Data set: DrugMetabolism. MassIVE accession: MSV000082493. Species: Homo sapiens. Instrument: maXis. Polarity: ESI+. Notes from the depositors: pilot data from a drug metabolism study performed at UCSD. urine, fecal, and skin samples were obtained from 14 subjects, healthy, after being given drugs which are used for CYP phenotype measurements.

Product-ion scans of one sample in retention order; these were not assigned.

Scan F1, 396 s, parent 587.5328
strong (>30%): 82.943 90.976 181.050 226.113 299.139 300.144 303.124 339.156 394.223 420.952 529.380 531.491 563.019 585.525
medium (5-30%): 203.018 247.048 313.127 389.179

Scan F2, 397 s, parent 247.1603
strong (>30%): 124.086
medium (5-30%): 125.089 206.138 247.164
weak (<5%): 159.853 165.113 166.118 237.888 242.879 245.128

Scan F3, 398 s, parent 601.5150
strong (>30%): 216.923 227.115 265.274 344.750 436.843 519.272 545.485 552.742 555.363 557.489 557.989 585.444 594.147 598.407 598.463 598.620 599.061 599.542

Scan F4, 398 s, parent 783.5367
strong (>30%): 184.073
weak (<5%): 146.983 185.075 577.511 599.498 723.499

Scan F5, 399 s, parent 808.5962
strong (>30%): 184.073
medium (5-30%): 146.983 625.516 626.512 749.511 750.506
weak (<5%): 185.078 263.233 603.532 604.537 605.537 751.514 806.566

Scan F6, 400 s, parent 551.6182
strong (>30%): 80.946 90.977 139.073 179.065 216.925 222.987 243.141 279.206 298.350 311.027 396.716 438.183 547.138 548.150 548.426
medium (5-30%): 132.987 237.109 342.776

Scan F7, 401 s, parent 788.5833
strong (>30%): 184.073 786.601
medium (5-30%): 185.076

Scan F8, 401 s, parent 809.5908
strong (>30%): 184.073 809.587
medium (5-30%): 146.981 603.533 604.538 625.514 626.527 749.509 750.513
weak (<5%): 185.077 623.498 751.513 751.542

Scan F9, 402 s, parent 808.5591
strong (>30%): 184.073
medium (5-30%): 146.983 185.075 603.536 625.519 626.521 749.509 750.514
weak (<5%): 441.244 465.227 604.537 624.587 627.520 751.529 752.517 782.554 805.623 806.536

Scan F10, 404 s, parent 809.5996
strong (>30%): 184.073
medium (5-30%): 146.982 185.074 603.534 625.516 626.520 749.510 750.514
weak (<5%): 524.323 627.535 751.508 806.596

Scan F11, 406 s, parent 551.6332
strong (>30%): 551.633
medium (5-30%): 125.123 133.976 213.974 251.087 299.360 324.129 343.239 355.081 419.315 466.326 479.438 487.008 505.444 548.673 549.255 549.315 549.370

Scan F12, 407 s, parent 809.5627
strong (>30%): 184.073 625.518 749.507
medium (5-30%): 146.982 185.079 603.538 750.514 751.525 807.586
weak (<5%): 86.095 166.060 506.349 535.485 604.532 605.540 626.520 627.538 750.427

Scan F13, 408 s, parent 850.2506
strong (>30%): 299.062 355.067 356.070 371.102 372.097 429.089 445.120 446.118 782.571
medium (5-30%): 281.052 357.070 359.025 373.094 431.103 503.114 724.496 783.566 848.539

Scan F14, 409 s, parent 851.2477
strong (>30%): 355.069 371.102 372.103 782.570
medium (5-30%): 223.060 281.046 297.089 299.059 341.015 357.068 358.063 359.025 373.094 445.111 446.119 448.122 504.332 815.204

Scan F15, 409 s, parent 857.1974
strong (>30%): 675.531 855.203
medium (5-30%): 184.077 284.814 299.057 348.025 355.077 358.068 363.749 373.091 375.082 411.256 447.104 504.346 577.530 673.523 733.174 737.565

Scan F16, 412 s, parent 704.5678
strong (>30%): 333.204 335.214 644.584 702.559 704.569
medium (5-30%): 216.920 269.087 286.081 336.214 346.784 383.150 385.094 451.318 541.419 551.309 671.389 680.883 701.534

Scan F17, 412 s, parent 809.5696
strong (>30%): 184.073 625.513 749.510
medium (5-30%): 146.979 185.076 603.531 626.520 750.515
weak (<5%): 86.098 125.129 627.535 748.532 750.432 750.577 751.534 806.560 807.604 807.640

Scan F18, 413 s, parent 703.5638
strong (>30%): 333.202 701.543 703.566
medium (5-30%): 156.984 165.083 223.059 288.101 313.256 335.146 335.219 340.253 346.813 355.057 429.100 478.865 504.339 663.454 701.248

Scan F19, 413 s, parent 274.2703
strong (>30%): 274.274
medium (5-30%): 82.942 189.143 217.109 272.275

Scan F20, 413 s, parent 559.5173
strong (>30%): 559.523
medium (5-30%): 80.947 247.226 357.882 387.076 491.136
weak (<5%): 235.911 242.841 245.107 257.297 307.861 351.285 352.804 362.805 397.906 557.487

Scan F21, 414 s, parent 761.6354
strong (>30%): 184.073
medium (5-30%): 185.076
weak (<5%): 101.070

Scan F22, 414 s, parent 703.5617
strong (>30%): 701.548 703.565
medium (5-30%): 80.948 196.867 208.897 223.073 333.202 335.216 348.227 370.995 373.028 393.005 428.208 431.033 452.019 644.574 663.455 701.411

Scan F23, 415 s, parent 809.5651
strong (>30%): 184.073 625.514 749.511
medium (5-30%): 124.998 146.981 185.078 603.530 623.513 626.523 750.507 751.513 806.587 807.645
weak (<5%): 104.104 506.370 549.428 678.553 807.453

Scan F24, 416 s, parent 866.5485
strong (>30%): 216.923 625.538 749.526 808.584 809.579 866.544
medium (5-30%): 146.982 190.906 294.951 532.696 558.400 572.726 625.782 701.554 725.452 840.491 863.557 864.642

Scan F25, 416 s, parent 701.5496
strong (>30%): 333.206 335.222 701.549
medium (5-30%): 131.945 138.906 147.115 184.074 280.935 333.177 336.226 366.774 563.557 564.417 631.474 644.580 648.561 699.528 699.946

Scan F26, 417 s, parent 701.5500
strong (>30%): 335.224 701.547
medium (5-30%): 80.938 137.133 162.046 165.059 184.074 191.105 200.005 242.852 331.194 333.196 334.203 359.948 518.631 637.858 671.385 698.957

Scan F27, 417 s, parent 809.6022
strong (>30%): 184.073 625.517 749.516
medium (5-30%): 86.096 146.983 603.536 604.539 626.516 626.528 627.523 750.521 751.514 806.568
weak (<5%): 125.002 173.004 225.072 524.320 623.508

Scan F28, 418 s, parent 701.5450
strong (>30%): 701.553
medium (5-30%): 107.967 223.062 333.206 335.214 362.927 368.783 369.355 400.736 429.076 459.418 479.033 567.348 607.578 616.485 644.595 698.646 699.395

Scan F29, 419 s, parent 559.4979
strong (>30%): 80.949 189.013 196.863 226.950 263.941 279.091 287.964 295.151 309.152 343.776 375.875 420.248 436.047 474.993 490.364 539.404 556.001 557.434

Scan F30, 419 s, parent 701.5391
strong (>30%): 333.202 701.546
medium (5-30%): 184.070 223.880 255.159 300.278 316.794 329.187 334.208 335.215 338.856 369.362 371.109 401.200 469.282 501.470 534.392 569.356

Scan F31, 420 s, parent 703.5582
strong (>30%): 701.558 703.564
medium (5-30%): 178.147 182.083 196.867 216.088 304.971 327.074 333.201 334.835 335.216 336.216 370.348 478.319 520.789 541.176 658.982 701.423

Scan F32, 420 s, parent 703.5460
strong (>30%): 335.214 701.547
medium (5-30%): 80.948 124.093 147.119 187.039 223.098 247.853 252.876 261.266 333.201 355.165 358.976 360.811 495.269 591.404 663.455 701.326

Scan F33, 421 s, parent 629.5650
strong (>30%): 629.558
medium (5-30%): 294.938 297.025 297.083 309.120 331.114 361.129 375.089 387.229 401.140 443.244 529.164 565.649 600.599 612.618 627.341 627.466 627.528

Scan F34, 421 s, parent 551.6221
strong (>30%): 551.629
medium (5-30%): 284.268 294.304 298.347 299.345 316.924 352.787 357.113 415.279 437.945 461.094 483.343 492.702 492.886 503.331 548.401
weak (<5%): 132.968 508.886

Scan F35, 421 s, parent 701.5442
strong (>30%): 333.201 335.222 701.554
medium (5-30%): 80.947 109.150 227.086 275.282 309.894 313.216 336.225 369.354 374.105 415.294 416.711 680.978 681.867 697.554 698.470

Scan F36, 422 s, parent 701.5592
strong (>30%): 701.549
medium (5-30%): 161.138 206.894 254.826 267.025 284.910 333.202 334.204 335.091 335.216 336.225 369.347 371.111 385.354 527.014 531.290 633.528 653.450

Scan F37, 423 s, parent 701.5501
strong (>30%): 701.549
medium (5-30%): 80.948 196.869 206.890 284.817 297.070 299.076 314.274 333.197 335.191 335.219 357.181 358.850 477.373 488.881 602.986 648.546 677.106

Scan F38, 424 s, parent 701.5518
strong (>30%): 333.204 701.541
medium (5-30%): 119.049 135.965 208.892 226.952 233.110 318.892 331.186 335.221 336.220 350.269 355.076 472.985 525.386 557.493 647.570 699.350

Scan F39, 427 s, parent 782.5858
strong (>30%): 184.073
medium (5-30%): 146.980 599.506 723.493
weak (<5%): 124.999 185.075 577.525 600.513

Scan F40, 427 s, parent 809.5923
strong (>30%): 184.073 625.516 749.510 809.589
medium (5-30%): 146.981 185.075 603.540 605.537 626.523 750.506 751.518
weak (<5%): 86.096 346.371 604.537 626.588 627.535 806.563 807.578

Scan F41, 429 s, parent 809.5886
strong (>30%): 146.983 184.073 625.515 749.510 809.589
medium (5-30%): 603.531 604.540 626.526 750.517
weak (<5%): 152.947 172.980 183.109 439.845 627.542 751.518 783.576 806.551 806.628

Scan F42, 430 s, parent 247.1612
strong (>30%): 124.086
medium (5-30%): 80.946 206.140
weak (<5%): 148.082 191.026 204.987

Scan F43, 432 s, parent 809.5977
strong (>30%): 184.073 625.513 749.507
medium (5-30%): 146.980 465.248 603.529 626.520 627.535 749.337 750.516 751.522
weak (<5%): 165.164 185.080 597.635 604.518 605.543 807.572 807.680

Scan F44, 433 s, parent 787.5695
strong (>30%): 184.073
medium (5-30%): 185.076
weak (<5%): 146.983 783.569 784.569

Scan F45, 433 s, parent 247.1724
strong (>30%): 124.086
medium (5-30%): 80.948 125.088 148.093 189.114 190.047 237.892
weak (<5%): 166.124 190.125

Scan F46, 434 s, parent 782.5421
strong (>30%): 184.073
medium (5-30%): 599.503 723.496
weak (<5%): 146.981 185.075 577.526 724.496

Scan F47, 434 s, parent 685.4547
strong (>30%): 101.068 191.908 223.062 277.217 288.966 305.011 317.205 341.013 348.929 356.874 374.365 429.087 439.207 463.163 545.805 605.343 665.466 683.457

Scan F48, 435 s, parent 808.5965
strong (>30%): 146.980 184.072 625.516 626.516 749.508 750.522
medium (5-30%): 184.042 185.074 286.974 390.224 465.240 524.309 603.539 604.526 627.519 747.490 749.455 751.528

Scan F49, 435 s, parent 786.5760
strong (>30%): 184.073
medium (5-30%): 185.076 782.570 783.571 784.579
weak (<5%): 577.522 599.503 600.513 723.489 724.498

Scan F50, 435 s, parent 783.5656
strong (>30%): 184.073
medium (5-30%): 185.076 723.492 783.567
weak (<5%): 125.000 577.517 599.507 724.500

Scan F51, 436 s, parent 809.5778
strong (>30%): 184.073 625.518 749.506 809.586
medium (5-30%): 146.980 603.531 604.528 626.519 627.528 750.516 751.517
weak (<5%): 267.281 384.741 569.400 605.538 806.628 807.562 807.632

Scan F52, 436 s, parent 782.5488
strong (>30%): 184.073
medium (5-30%): 146.980 723.494
weak (<5%): 86.095 185.075 577.514 599.503 600.507 724.501

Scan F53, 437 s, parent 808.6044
strong (>30%): 146.981 184.074 625.520 749.513 750.509
medium (5-30%): 86.093 147.010 189.163 465.236 603.529 604.535 626.527 627.528 700.952 751.522 805.638 806.582
weak (<5%): 148.982

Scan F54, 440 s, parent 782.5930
strong (>30%): 184.073
medium (5-30%): 146.980 577.517
weak (<5%): 125.000 185.076 599.500 600.498 723.497

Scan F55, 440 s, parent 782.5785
strong (>30%): 184.073
medium (5-30%): 86.095 125.000 146.982
weak (<5%): 185.075 577.522 599.498 600.500 723.494

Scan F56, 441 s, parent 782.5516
strong (>30%): 184.073
medium (5-30%): 124.999 146.982 185.077 599.504
weak (<5%): 86.095 577.523 600.497 723.485

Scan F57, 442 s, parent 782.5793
strong (>30%): 184.073
medium (5-30%): 146.981
weak (<5%): 86.096 124.998 166.064 185.077 577.512 599.506 600.504 723.501

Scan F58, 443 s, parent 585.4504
strong (>30%): 82.944 144.001 184.011 218.921 247.133 272.193 299.300 314.770 421.774 456.020 539.541 582.229 583.640 585.449
medium (5-30%): 324.784 469.191 583.480

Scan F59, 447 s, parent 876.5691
strong (>30%): 146.981 625.518 749.504 808.586 809.582 876.568
medium (5-30%): 184.075 430.920 438.190 465.245 603.526 626.516 748.494 748.543 750.506 751.522 798.473 810.600

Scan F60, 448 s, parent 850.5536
strong (>30%): 146.980 599.503 723.494 782.565 783.579
medium (5-30%): 86.095 140.066 184.073 226.942 283.016 467.248 577.522 578.526 641.080 723.435 724.498 784.566 850.550

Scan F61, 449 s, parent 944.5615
strong (>30%): 146.983 808.583 809.594
medium (5-30%): 140.068 226.948 524.313 603.537 625.515 626.522 627.524 749.460 749.519 750.505 807.629 810.583 876.581 877.569 878.582

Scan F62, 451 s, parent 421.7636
strong (>30%): 124.997 181.027 184.073 185.010 189.005 271.085 337.166 338.183 339.164
medium (5-30%): 163.017 167.015 170.994 203.019 239.021 239.059 335.155 338.158 392.217

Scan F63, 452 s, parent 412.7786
strong (>30%): 319.193 337.207
medium (5-30%): 166.068 178.873 200.997 232.931 233.108 280.143 321.192 338.214 339.198 355.213 360.255 363.991 392.797 399.378 401.289 411.278

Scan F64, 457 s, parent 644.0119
strong (>30%): 644.016
medium (5-30%): 80.937 115.958 129.064 185.905 248.991 335.961 341.164 428.795 436.251 446.855 453.711 501.704 569.330 579.832 581.668 585.664 598.716
